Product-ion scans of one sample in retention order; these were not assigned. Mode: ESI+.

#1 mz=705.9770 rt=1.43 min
Product m/z	relative abundance
644.011	10000
705.980	3320
645.011	2561
602.026	2205
622.044	555

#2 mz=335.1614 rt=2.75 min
Product m/z	relative abundance
235.111	10000
335.160	8677
135.057	2488
238.130	1902
236.115	1185
237.115	847
278.118	711
149.108	676
84.083	657
149.014	551

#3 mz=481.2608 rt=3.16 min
Product m/z	relative abundance
481.260	10000
249.085	1268
235.109	901
134.104	793
129.070	739
435.224	698
159.093	671
72.083	657
156.077	651
421.192	610

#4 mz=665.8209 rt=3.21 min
Product m/z	relative abundance
622.028	10000
173.130	3162
623.037	1011
272.174	891
531.284	885
244.092	723
184.075	704
354.147	644
330.166	632
120.086	608

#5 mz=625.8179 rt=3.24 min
Product m/z	relative abundance
623.031	10000
622.030	4153
624.035	1971
541.010	1056
540.006	961
477.993	499
186.091	482
356.146	426
559.018	322

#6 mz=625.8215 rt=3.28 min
Product m/z	relative abundance
623.032	10000
622.028	3936
624.034	1637
540.008	1086
541.011	760
558.014	385
393.976	317
559.022	307

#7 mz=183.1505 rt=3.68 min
Product m/z	relative abundance
72.084	10000
113.966	1470
97.973	1198
84.961	961
134.943	837
122.950	688
176.981	682
101.952	602
140.961	595
158.973	490

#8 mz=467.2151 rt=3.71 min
Product m/z	relative abundance
467.217	10000
116.071	938
244.100	780
110.074	704
86.098	676
120.082	665
383.129	644
452.145	551
291.196	529
464.266	497

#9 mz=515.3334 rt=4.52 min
Product m/z	relative abundance
515.334	10000
513.313	1263
512.299	593
173.133	459
437.303	453
251.137	423
175.149	402
109.067	397
469.187	392

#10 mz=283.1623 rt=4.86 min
Product m/z	relative abundance
224.127	10000
215.121	7949
206.117	4717
197.110	3525
233.131	2482
178.100	2242
200.118	2018
145.103	1942
187.105	1799
95.087	1567

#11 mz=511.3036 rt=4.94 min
Product m/z	relative abundance
511.302	10000
465.258	7417
447.244	4849
483.263	4365
429.232	2052
465.756	1392
448.243	1379
466.267	1366
474.257	1268
456.249	987

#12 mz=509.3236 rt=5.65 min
Product m/z	relative abundance
509.325	10000
465.253	2479
447.243	2039
429.232	1901
466.255	1559
448.245	1034
430.242	742
449.254	669
467.267	650
431.246	574

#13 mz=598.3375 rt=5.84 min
Product m/z	relative abundance
162.057	10000
208.063	7700
190.052	5571
355.266	4983
577.342	1815
163.060	1455
595.380	1107
245.153	822
356.270	811
209.067	782

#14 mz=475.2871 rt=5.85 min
Product m/z	relative abundance
475.287	10000
417.284	1526
418.292	482
191.149	165
136.917	160
417.228	124

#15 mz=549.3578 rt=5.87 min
Product m/z	relative abundance
549.360	10000
509.326	1600
510.325	810
260.969	488

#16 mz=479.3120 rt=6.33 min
Product m/z	relative abundance
479.314	10000
405.166	321

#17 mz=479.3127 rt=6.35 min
Product m/z	relative abundance
479.314	10000

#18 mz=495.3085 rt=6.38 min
Product m/z	relative abundance
495.309	10000
184.075	1559
493.289	1227
90.980	594
382.881	498
284.889	486

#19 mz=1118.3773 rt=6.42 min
Product m/z	relative abundance
644.011	10000
497.360	4241
645.013	1244
498.364	1238

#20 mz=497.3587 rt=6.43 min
Product m/z	relative abundance
497.360	10000
495.308	2457
306.955	432
235.004	426

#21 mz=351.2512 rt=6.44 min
Product m/z	relative abundance
351.251	10000
119.085	634
297.487	559
149.017	518

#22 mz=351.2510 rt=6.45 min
Product m/z	relative abundance
351.253	10000
132.931	677
249.967	553
158.926	526
266.878	507

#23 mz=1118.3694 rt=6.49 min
Product m/z	relative abundance
644.010	10000
497.362	3127
498.367	1486
645.012	1227
499.371	428
226.956	327

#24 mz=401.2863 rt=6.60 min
Product m/z	relative abundance
401.288	10000
309.260	1238
355.266	646
215.184	467
199.152	361
194.933	293

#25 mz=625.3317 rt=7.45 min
Product m/z	relative abundance
622.028	10000
623.032	2607
540.006	1276
477.991	437
558.018	402
393.971	323

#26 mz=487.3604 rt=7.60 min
Product m/z	relative abundance
487.360	10000
375.176	1309
319.108	988
485.322	636
376.178	510
263.051	506
264.047	393
288.933	373

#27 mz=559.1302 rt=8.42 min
Product m/z	relative abundance
559.132	10000
184.892	224
80.949	211
301.066	190

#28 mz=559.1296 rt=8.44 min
Product m/z	relative abundance
559.130	10000
82.946	232
184.889	200
226.955	178

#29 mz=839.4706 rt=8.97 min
Product m/z	relative abundance
839.473	10000
751.421	613
567.321	599
383.174	524
295.148	482
655.332	338
479.268	307
752.418	276

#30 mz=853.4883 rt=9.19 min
Product m/z	relative abundance
853.494	10000
581.330	544
751.423	443
458.688	416
479.255	380
158.975	375
669.352	366
243.850	348

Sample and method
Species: Mus musculus
Acquired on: maXis
Genotype: TH-Cre
Material: feces
Time: day 1 of C21
Treatment: control virus (no DREADD) with C21
Repository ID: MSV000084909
